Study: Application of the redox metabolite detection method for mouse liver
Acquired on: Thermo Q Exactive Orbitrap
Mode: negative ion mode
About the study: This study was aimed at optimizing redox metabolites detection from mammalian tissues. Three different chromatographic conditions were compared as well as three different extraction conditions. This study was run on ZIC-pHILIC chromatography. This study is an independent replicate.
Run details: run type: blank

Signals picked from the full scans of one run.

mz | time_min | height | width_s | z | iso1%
213.016 | 4.81 | 2.3e4 | 32 | - | -
197.082 | 4.81 | 1.7e4 | 11 | - | -
112.999 | 4.81 | 1.7e4 | 11 | - | -
236.174 | 4.81 | 1.7e4 | 3 | - | -
213.077 | 4.81 | 1.6e4 | 9 | - | -
97.030 | 4.81 | 1.6e4 | 18 | - | -
187.134 | 4.81 | 1.5e4 | 9 | - | -
183.139 | 4.81 | 1.4e4 | 12 | - | -
167.072 | 4.81 | 1.4e4 | 15 | - | -
403.265 | 4.81 | 1.2e4 | 7 | - | -
361.889 | 4.81 | 1.1e4 | 5 | - | -
114.020 | 4.83 | 2.2e4 | 9 | - | -
173.958 | 4.83 | 2.2e4 | 30 | - | -
131.035 | 4.83 | 2.1e4 | 21 | - | -
336.870 | 4.83 | 2.1e4 | 6 | - | -
130.096 | 4.83 | 1.9e4 | 38 | - | -
221.118 | 4.83 | 1.7e4 | 7 | - | -
167.108 | 4.83 | 1.6e4 | 8 | - | -
259.932 | 4.83 | 1.2e4 | 5 | - | -
165.997 | 4.86 | 2.4e4 | 23 | - | -
145.087 | 4.86 | 1.9e4 | 11 | - | -
522.323 | 4.86 | 1.8e4 | 20 | - | -
166.066 | 4.86 | 1.7e4 | 12 | - | -
321.175 | 4.86 | 1.6e4 | 5 | - | -
313.910 | 4.86 | 1.5e4 | 12 | - | -
293.143 | 4.86 | 1.5e4 | 14 | - | -
328.926 | 4.86 | 1.2e4 | 16 | - | -
316.018 | 4.86 | 1.1e4 | 8 | - | -
280.207 | 4.88 | 2.2e4 | 6 | - | -
167.058 | 4.88 | 2.0e4 | 41 | - | -
699.483 | 4.88 | 1.8e4 | 18 | - | -
125.900 | 4.88 | 1.6e4 | 11 | - | -
253.145 | 4.88 | 1.5e4 | 24 | - | -
123.045 | 4.88 | 1.5e4 | 21 | - | -
197.958 | 4.91 | 2.4e4 | 100 | - | -
163.004 | 4.91 | 1.6e4 | 8 | - | -
460.848 | 4.91 | 1.3e4 | 17 | - | -
490.874 | 4.91 | 1.2e4 | 11 | - | -
142.051 | 4.93 | 1.5e4 | 20 | - | -
153.992 | 4.93 | 1.3e4 | 12 | - | -
83.050 | 4.93 | 1.2e4 | 12 | - | -
236.979 | 4.96 | 1.9e4 | 7 | - | -
235.134 | 4.96 | 1.6e4 | 5 | - | -
166.044 | 4.96 | 1.3e4 | 8 | - | -
482.349 | 4.96 | 1.2e4 | 3 | - | -
355.188 | 4.98 | 1.7e4 | 15 | - | -
236.125 | 4.98 | 1.6e4 | 9 | - | -
140.035 | 4.98 | 1.6e4 | 32 | - | -
105.960 | 4.98 | 1.6e4 | 6 | - | -
130.993 | 4.98 | 1.5e4 | 48 | - | -
166.015 | 4.98 | 1.5e4 | 6 | - | -
377.237 | 4.98 | 1.3e4 | 5 | - | -
112.004 | 4.98 | 1.3e4 | 6 | - | -
213.077 | 4.98 | 1.3e4 | 6 | - | -
297.280 | 5.00 | 1.4e4 | 42 | - | -
259.955 | 5.01 | 1.9e4 | 6 | - | -
126.093 | 5.01 | 1.5e4 | 18 | - | -
526.819 | 5.01 | 1.2e4 | 14 | - | -
331.000 | 5.01 | 1.2e4 | 6 | - | -
192.103 | 5.01 | 1.1e4 | 9 | - | -
130.087 | 5.03 | 2.3e4 | 11 | - | -
295.265 | 5.03 | 1.8e4 | 15 | - | -
433.028 | 5.03 | 1.5e4 | 12 | - | -
201.077 | 5.03 | 1.5e4 | 14 | - | -
234.150 | 5.03 | 1.5e4 | 5 | - | -
141.020 | 5.03 | 1.1e4 | 6 | - | -
130.051 | 5.06 | 1.6e4 | 26 | - | -
89.043 | 5.06 | 1.3e4 | 11 | - | -
169.992 | 5.08 | 2.4e4 | 29 | - | -
101.981 | 5.08 | 2.3e4 | 20 | - | -
219.940 | 5.08 | 2.0e4 | 9 | - | -
116.035 | 5.08 | 1.9e4 | 29 | - | -
197.155 | 5.08 | 1.8e4 | 20 | - | -
191.129 | 5.08 | 1.8e4 | 17 | - | -
313.078 | 5.08 | 1.6e4 | 3 | - | -
377.237 | 5.08 | 1.3e4 | 5 | - | -
482.349 | 5.08 | 1.1e4 | 5 | - | -
313.174 | 5.08 | 1.1e4 | 9 | - | -
409.167 | 5.10 | 1.2e4 | 6 | - | -
194.906 | 5.11 | 2.4e4 | 5 | - | -
341.115 | 5.11 | 2.0e4 | 5 | - | -
223.077 | 5.11 | 2.0e4 | 9 | - | -
125.900 | 5.11 | 1.9e4 | 14 | - | -
236.979 | 5.11 | 1.8e4 | 6 | - | -
125.025 | 5.11 | 1.8e4 | 29 | - | -
236.125 | 5.11 | 1.6e4 | 5 | - | -
299.914 | 5.11 | 1.5e4 | 12 | - | -
181.087 | 5.11 | 1.5e4 | 14 | - | -
229.145 | 5.11 | 1.3e4 | 5 | - | -
166.066 | 5.11 | 1.2e4 | 14 | - | -
247.170 | 5.13 | 1.5e4 | 12 | - | -
442.835 | 5.13 | 1.3e4 | 5 | - | -
398.874 | 5.16 | 1.6e4 | 11 | - | -
178.096 | 5.16 | 1.4e4 | 11 | - | -
186.158 | 5.16 | 1.3e4 | 11 | - | -
86.025 | 5.16 | 1.2e4 | 6 | - | -
108.046 | 5.16 | 1.2e4 | 8 | - | -
273.917 | 5.16 | 1.1e4 | 8 | - | -
112.999 | 5.18 | 1.9e4 | 27 | - | -
166.015 | 5.18 | 1.7e4 | 15 | - | -
78.967 | 5.18 | 1.5e4 | 9 | - | -
121.066 | 5.18 | 1.5e4 | 9 | - | -
166.044 | 5.18 | 1.3e4 | 9 | - | -
248.973 | 5.18 | 1.3e4 | 8 | - | -
152.072 | 5.18 | 1.2e4 | 12 | - | -
321.174 | 5.18 | 1.2e4 | 12 | - | -
251.202 | 5.18 | 1.2e4 | 9 | - | -
250.948 | 5.18 | 1.1e4 | 6 | - | -
173.958 | 5.21 | 2.4e4 | 24 | - | -
114.020 | 5.21 | 2.1e4 | 35 | - | -
172.106 | 5.21 | 1.4e4 | 18 | - | -
112.004 | 5.21 | 1.4e4 | 6 | - | -
295.138 | 5.21 | 1.3e4 | 17 | - | -
313.931 | 5.21 | 1.2e4 | 11 | - | -
259.932 | 5.21 | 1.2e4 | 9 | - | -
373.063 | 5.21 | 1.1e4 | 8 | - | -
137.061 | 5.23 | 1.4e4 | 6 | - | -
236.079 | 5.23 | 1.3e4 | 14 | - | -
260.918 | 5.23 | 1.3e4 | 9 | - | -
160.062 | 5.26 | 1.9e4 | 14 | - | -
137.987 | 5.26 | 1.8e4 | 14 | - | -
464.991 | 5.26 | 1.7e4 | 6 | - | -
381.232 | 5.26 | 1.5e4 | 8 | - | -
170.997 | 5.29 | 2.1e4 | 11 | - | -
154.015 | 5.29 | 1.8e4 | 29 | - | -
295.207 | 5.29 | 1.7e4 | 9 | - | -
230.986 | 5.29 | 1.6e4 | 5 | - | -
293.143 | 5.31 | 1.5e4 | 4 | - | -
442.835 | 5.31 | 1.2e4 | 5 | - | -
105.056 | 5.34 | 2.1e4 | 27 | - | -
166.044 | 5.34 | 2.0e4 | 12 | - | -
113.097 | 5.34 | 1.6e4 | 8 | - | -
224.028 | 5.34 | 1.6e4 | 10 | - | -
291.160 | 5.34 | 1.4e4 | 5 | - | -
197.082 | 5.34 | 1.4e4 | 6 | - | -
163.004 | 5.34 | 1.3e4 | 11 | - | -
353.343 | 5.34 | 1.2e4 | 6 | - | -
180.958 | 5.36 | 2.3e4 | 30 | - | -
259.955 | 5.36 | 1.6e4 | 12 | - | -
273.917 | 5.36 | 1.6e4 | 9 | - | -
313.910 | 5.36 | 1.2e4 | 27 | - | -
343.899 | 5.36 | 1.2e4 | 3 | - | -
215.093 | 5.36 | 1.2e4 | 6 | - | -
83.050 | 5.36 | 1.2e4 | 9 | - | -
321.895 | 5.39 | 1.5e4 | 6 | - | -
151.051 | 5.39 | 1.5e4 | 11 | - | -
85.004 | 5.39 | 1.4e4 | 9 | - | -
341.207 | 5.39 | 1.3e4 | 6 | - | -
109.030 | 5.39 | 1.3e4 | 14 | - | -
126.056 | 5.39 | 1.3e4 | 12 | - | -
125.900 | 5.39 | 1.3e4 | 21 | - | -
250.948 | 5.39 | 1.2e4 | 15 | - | -
395.390 | 5.39 | 1.2e4 | 6 | - | -
130.087 | 5.41 | 2.1e4 | 21 | - | -
227.129 | 5.41 | 2.1e4 | 21 | - | -
223.077 | 5.41 | 1.9e4 | 6 | - | -
123.045 | 5.41 | 1.8e4 | 23 | - | -
221.118 | 5.41 | 1.8e4 | 5 | - | -
219.940 | 5.41 | 1.6e4 | 14 | - | -
348.883 | 5.41 | 1.5e4 | 6 | - | -
482.350 | 5.41 | 1.4e4 | 6 | - | -
376.862 | 5.41 | 1.3e4 | 9 | - | -
397.227 | 5.44 | 2.4e4 | 3 | - | -
267.144 | 5.44 | 2.3e4 | 4 | - | -
355.188 | 5.44 | 2.0e4 | 9 | - | -
235.134 | 5.44 | 1.9e4 | 6 | - | -
74.994 | 5.44 | 1.8e4 | 17 | - | -
275.169 | 5.44 | 1.8e4 | 6 | - | -
381.374 | 5.44 | 1.7e4 | 11 | - | -
299.914 | 5.44 | 1.7e4 | 6 | - | -
166.066 | 5.44 | 1.7e4 | 15 | - | -
293.143 | 5.44 | 1.5e4 | 6 | - | -
169.135 | 5.44 | 1.5e4 | 8 | - | -
86.025 | 5.44 | 1.4e4 | 11 | - | -
295.138 | 5.44 | 1.3e4 | 17 | - | -
251.202 | 5.44 | 1.3e4 | 6 | - | -
137.905 | 5.44 | 1.3e4 | 6 | - | -
140.966 | 5.44 | 1.2e4 | 23 | - | -
403.265 | 5.44 | 1.2e4 | 11 | - | -
162.020 | 5.44 | 1.2e4 | 6 | - | -
343.899 | 5.44 | 1.2e4 | 5 | - | -
115.004 | 5.46 | 2.2e4 | 11 | - | -
251.096 | 5.46 | 2.1e4 | 8 | - | -
113.097 | 5.46 | 1.8e4 | 9 | - | -
207.103 | 5.46 | 1.7e4 | 9 | - | -
328.926 | 5.46 | 1.5e4 | 9 | - | -
236.079 | 5.46 | 1.3e4 | 11 | - | -
207.945 | 5.49 | 2.4e4 | 38 | - | -
173.118 | 5.49 | 2.2e4 | 84 | - | -
109.041 | 5.49 | 2.1e4 | 66 | - | -
101.981 | 5.49 | 1.9e4 | 27 | - | -
221.155 | 5.49 | 1.7e4 | 7 | - | -
168.050 | 5.49 | 1.5e4 | 24 | - | -
130.931 | 5.49 | 1.3e4 | 12 | - | -
83.050 | 5.49 | 1.2e4 | 6 | - | -
185.964 | 5.49 | 1.2e4 | 14 | - | -
206.163 | 5.51 | 2.4e4 | 26 | - | -
192.103 | 5.51 | 2.2e4 | 39 | - | -
179.056 | 5.51 | 1.9e4 | 45 | - | -
163.040 | 5.51 | 1.8e4 | 11 | - | -
321.896 | 5.51 | 1.7e4 | 18 | - | -
241.057 | 5.51 | 1.4e4 | 9 | - | -
273.917 | 5.51 | 1.3e4 | 14 | - | -
151.052 | 5.51 | 1.3e4 | 8 | - | -
89.043 | 5.51 | 1.2e4 | 6 | - | -
125.061 | 5.54 | 2.3e4 | 42 | - | -
164.955 | 5.54 | 2.1e4 | 30 | - | -
112.999 | 5.54 | 1.9e4 | 8 | - | -
253.145 | 5.54 | 1.9e4 | 3 | - | -
420.855 | 5.54 | 1.9e4 | 6 | - | -
188.093 | 5.54 | 1.7e4 | 17 | - | -
156.955 | 5.54 | 1.7e4 | 6 | - | -
121.066 | 5.54 | 1.6e4 | 9 | - | -
277.217 | 5.54 | 1.4e4 | 6 | - | -
236.979 | 5.54 | 1.4e4 | 6 | - | -
321.174 | 5.54 | 1.2e4 | 6 | - | -
179.072 | 5.54 | 1.1e4 | 6 | - | -
130.096 | 5.56 | 1.6e4 | 18 | - | -
315.058 | 5.56 | 1.6e4 | 9 | - | -
250.152 | 5.56 | 1.2e4 | 11 | - | -
234.150 | 5.56 | 1.2e4 | 11 | - | -
234.933 | 5.59 | 1.9e4 | 8 | - | -
139.077 | 5.59 | 1.8e4 | 12 | - | -
122.036 | 5.59 | 1.7e4 | 15 | - | -
259.955 | 5.59 | 1.5e4 | 6 | - | -
166.051 | 5.59 | 1.4e4 | 39 | - | -
138.056 | 5.59 | 1.3e4 | 6 | - | -
376.863 | 5.59 | 1.3e4 | 8 | - | -
123.020 | 5.59 | 1.2e4 | 12 | - | -
170.997 | 5.61 | 1.3e4 | 6 | - | -
94.978 | 5.64 | 2.1e4 | 6 | - | -
212.075 | 5.64 | 1.8e4 | 18 | - | -
377.237 | 5.64 | 1.6e4 | 11 | - | -
327.191 | 5.64 | 1.6e4 | 11 | - | -
116.035 | 5.64 | 1.5e4 | 15 | - | -
310.178 | 5.64 | 1.3e4 | 5 | - | -
395.390 | 5.64 | 1.2e4 | 12 | - | -
207.103 | 5.64 | 1.2e4 | 9 | - | -
230.986 | 5.64 | 1.2e4 | 8 | - | -
170.082 | 5.66 | 2.4e4 | 113 | - | -
526.819 | 5.66 | 1.9e4 | 11 | - | -
169.135 | 5.66 | 1.8e4 | 11 | - | -
277.217 | 5.66 | 1.3e4 | 6 | - | -
336.870 | 5.66 | 1.3e4 | 15 | - | -
113.036 | 5.66 | 1.3e4 | 8 | - | -
295.207 | 5.68 | 1.2e4 | 6 | - | -
339.327 | 5.69 | 2.1e4 | 3 | - | -
166.044 | 5.69 | 1.6e4 | 24 | - | -
295.264 | 5.69 | 1.5e4 | 12 | - | -
130.096 | 5.69 | 1.4e4 | 12 | - | -
359.892 | 5.69 | 1.3e4 | 17 | - | -
306.898 | 5.69 | 1.3e4 | 11 | - | -
159.973 | 5.69 | 1.2e4 | 8 | - | -
108.046 | 5.71 | 2.0e4 | 15 | - | -
167.071 | 5.71 | 2.0e4 | 12 | - | -
183.139 | 5.71 | 1.6e4 | 9 | - | -
271.228 | 5.71 | 1.2e4 | 7 | - | -
313.910 | 5.71 | 1.2e4 | 11 | - | -
433.028 | 5.71 | 1.2e4 | 10 | - | -
292.891 | 5.71 | 1.1e4 | 8 | - | -
154.015 | 5.74 | 2.1e4 | 11 | - | -
141.056 | 5.74 | 2.1e4 | 62 | - | -
163.077 | 5.74 | 1.8e4 | 75 | - | -
223.077 | 5.74 | 1.7e4 | 27 | - | -
372.066 | 5.74 | 1.5e4 | 11 | - | -
186.115 | 5.74 | 1.2e4 | 14 | - | -
166.015 | 5.76 | 2.5e4 | 6 | - | -
119.050 | 5.76 | 2.2e4 | 26 | - | -
251.202 | 5.76 | 1.7e4 | 8 | - | -
74.994 | 5.76 | 1.6e4 | 15 | - | -
250.948 | 5.76 | 1.5e4 | 9 | - | -
305.249 | 5.76 | 1.3e4 | 15 | - | -
107.934 | 5.79 | 2.5e4 | 32 | - | -
126.093 | 5.79 | 1.8e4 | 14 | - | -
160.062 | 5.79 | 1.7e4 | 17 | - | -
86.025 | 5.79 | 1.6e4 | 11 | - | -
213.015 | 5.79 | 1.5e4 | 14 | - | -
123.020 | 5.79 | 1.5e4 | 8 | - | -
125.900 | 5.79 | 1.5e4 | 14 | - | -
179.035 | 5.79 | 1.2e4 | 6 | - | -
167.058 | 5.81 | 2.3e4 | 6 | - | -
133.066 | 5.81 | 2.2e4 | 32 | - | -
234.933 | 5.81 | 2.0e4 | 5 | - | -
242.176 | 5.81 | 1.6e4 | 6 | - | -
139.015 | 5.81 | 1.6e4 | 9 | - | -
163.040 | 5.81 | 1.5e4 | 21 | - | -
239.129 | 5.81 | 1.3e4 | 21 | - | -
492.871 | 5.81 | 1.2e4 | 5 | - | -
295.207 | 5.81 | 1.2e4 | 5 | - | -
173.118 | 5.84 | 1.8e4 | 9 | - | -
130.051 | 5.84 | 1.6e4 | 6 | - | -
151.051 | 5.84 | 1.5e4 | 14 | - | -
236.078 | 5.84 | 1.5e4 | 9 | - | -
156.952 | 5.84 | 1.5e4 | 8 | - | -
248.973 | 5.84 | 1.5e4 | 9 | - | -
394.966 | 5.84 | 1.4e4 | 6 | - | -
116.072 | 5.86 | 2.2e4 | 9 | - | -
313.079 | 5.86 | 2.0e4 | 5 | - | -
109.030 | 5.86 | 1.6e4 | 9 | - | -
238.889 | 5.86 | 1.3e4 | 9 | - | -
315.058 | 5.86 | 1.3e4 | 5 | - | -
381.374 | 5.86 | 1.3e4 | 17 | - | -
213.150 | 5.86 | 1.2e4 | 6 | - | -
136.975 | 5.89 | 2.4e4 | 91 | - | -
192.103 | 5.89 | 2.2e4 | 9 | - | -
96.970 | 5.89 | 2.2e4 | 42 | - | -
112.999 | 5.89 | 2.0e4 | 30 | - | -
259.921 | 5.89 | 1.6e4 | 17 | - | -
130.993 | 5.89 | 1.5e4 | 9 | - | -
197.097 | 5.89 | 1.5e4 | 6 | - | -
277.217 | 5.89 | 1.2e4 | 13 | - | -
206.163 | 5.91 | 1.9e4 | 15 | - | -
126.020 | 5.91 | 1.8e4 | 8 | - | -
123.045 | 5.91 | 1.6e4 | 6 | - | -
85.004 | 5.91 | 1.6e4 | 11 | - | -
321.174 | 5.91 | 1.5e4 | 9 | - | -
72.970 | 5.91 | 1.5e4 | 8 | - | -
699.481 | 5.91 | 1.4e4 | 15 | - | -
154.943 | 5.91 | 1.3e4 | 6 | - | -
169.135 | 5.91 | 1.3e4 | 6 | - | -
306.898 | 5.91 | 1.3e4 | 6 | - | -
83.014 | 5.91 | 1.2e4 | 9 | - | -
313.175 | 5.91 | 1.1e4 | 17 | - | -
279.907 | 5.91 | 1.1e4 | 9 | - | -
394.966 | 5.94 | 2.4e4 | 2 | - | -
197.155 | 5.94 | 1.9e4 | 18 | - | -
239.129 | 5.94 | 1.5e4 | 5 | - | -
275.168 | 5.94 | 1.3e4 | 6 | - | -
108.046 | 5.94 | 1.2e4 | 12 | - | -
162.093 | 5.96 | 2.3e4 | 29 | - | -
394.851 | 5.96 | 1.7e4 | 20 | - | -
77.970 | 5.96 | 1.7e4 | 11 | - | -
348.883 | 5.96 | 1.6e4 | 9 | - | -
166.015 | 5.96 | 1.3e4 | 12 | - | -
130.096 | 5.96 | 1.2e4 | 9 | - | -
251.165 | 5.98 | 1.4e4 | 29 | - | -
173.082 | 5.99 | 2.3e4 | 26 | - | -
125.900 | 5.99 | 1.9e4 | 9 | - | -
125.024 | 5.99 | 1.9e4 | 17 | - | -
126.056 | 5.99 | 1.2e4 | 17 | - | -
350.126 | 5.99 | 1.2e4 | 5 | - | -
300.911 | 5.99 | 1.2e4 | 6 | - | -
145.087 | 6.01 | 2.2e4 | 68 | - | -
156.954 | 6.01 | 1.6e4 | 9 | - | -
166.051 | 6.01 | 1.5e4 | 14 | - | -
275.935 | 6.01 | 1.4e4 | 30 | - | -
166.066 | 6.01 | 1.4e4 | 8 | - | -
157.051 | 6.04 | 2.4e4 | 20 | - | -
160.062 | 6.04 | 2.1e4 | 30 | - | -
236.979 | 6.04 | 2.0e4 | 3 | - | -
292.192 | 6.04 | 1.6e4 | 6 | - | -
239.129 | 6.04 | 1.6e4 | 8 | - | -
526.820 | 6.04 | 1.4e4 | 11 | - | -
341.114 | 6.04 | 1.4e4 | 5 | - | -
398.874 | 6.04 | 1.3e4 | 20 | - | -
292.892 | 6.04 | 1.1e4 | 3 | - | -
236.174 | 6.06 | 1.9e4 | 17 | - | -
116.035 | 6.06 | 1.8e4 | 15 | - | -
191.108 | 6.06 | 1.7e4 | 17 | - | -
125.900 | 6.06 | 1.6e4 | 17 | - | -
293.143 | 6.06 | 1.6e4 | 32 | - | -
102.064 | 6.06 | 1.5e4 | 6 | - | -
295.228 | 6.06 | 1.2e4 | 23 | - | -
105.056 | 6.09 | 2.4e4 | 41 | - | -
416.842 | 6.09 | 2.4e4 | 14 | - | -
197.097 | 6.09 | 1.6e4 | 14 | - | -
295.138 | 6.09 | 1.3e4 | 15 | - | -
120.046 | 6.09 | 1.2e4 | 11 | - | -
438.866 | 6.09 | 1.2e4 | 14 | - | -
173.046 | 6.09 | 1.2e4 | 6 | - | -
141.056 | 6.12 | 2.2e4 | 48 | - | -
180.034 | 6.12 | 2.1e4 | 26 | - | -
94.977 | 6.12 | 2.0e4 | 11 | - | -
280.207 | 6.12 | 1.9e4 | 32 | - | -
221.082 | 6.12 | 1.8e4 | 5 | - | -
116.935 | 6.12 | 1.7e4 | 18 | - | -
448.843 | 6.12 | 1.5e4 | 12 | - | -
126.020 | 6.12 | 1.3e4 | 12 | - | -
277.218 | 6.12 | 1.1e4 | 11 | - | -
114.020 | 6.14 | 2.2e4 | 44 | - | -
143.035 | 6.14 | 2.2e4 | 68 | - | -
188.093 | 6.14 | 1.9e4 | 15 | - | -
219.940 | 6.14 | 1.7e4 | 9 | - | -
134.865 | 6.14 | 1.7e4 | 9 | - | -
238.889 | 6.14 | 1.5e4 | 6 | - | -
299.914 | 6.14 | 1.4e4 | 5 | - | -
267.160 | 6.14 | 1.2e4 | 8 | - | -
100.040 | 6.17 | 2.2e4 | 65 | - | -
167.108 | 6.17 | 1.9e4 | 33 | - | -
101.981 | 6.17 | 1.9e4 | 12 | - | -
321.896 | 6.17 | 1.8e4 | 9 | - | -
242.176 | 6.17 | 1.7e4 | 4 | - | -
250.948 | 6.17 | 1.7e4 | 16 | - | -
142.051 | 6.17 | 1.7e4 | 26 | - | -
223.077 | 6.17 | 1.6e4 | 6 | - | -
224.028 | 6.17 | 1.6e4 | 6 | - | -
251.165 | 6.17 | 1.2e4 | 8 | - | -
221.118 | 6.19 | 1.8e4 | 12 | - | -
213.150 | 6.19 | 1.6e4 | 6 | - | -
279.907 | 6.19 | 1.2e4 | 17 | - | -
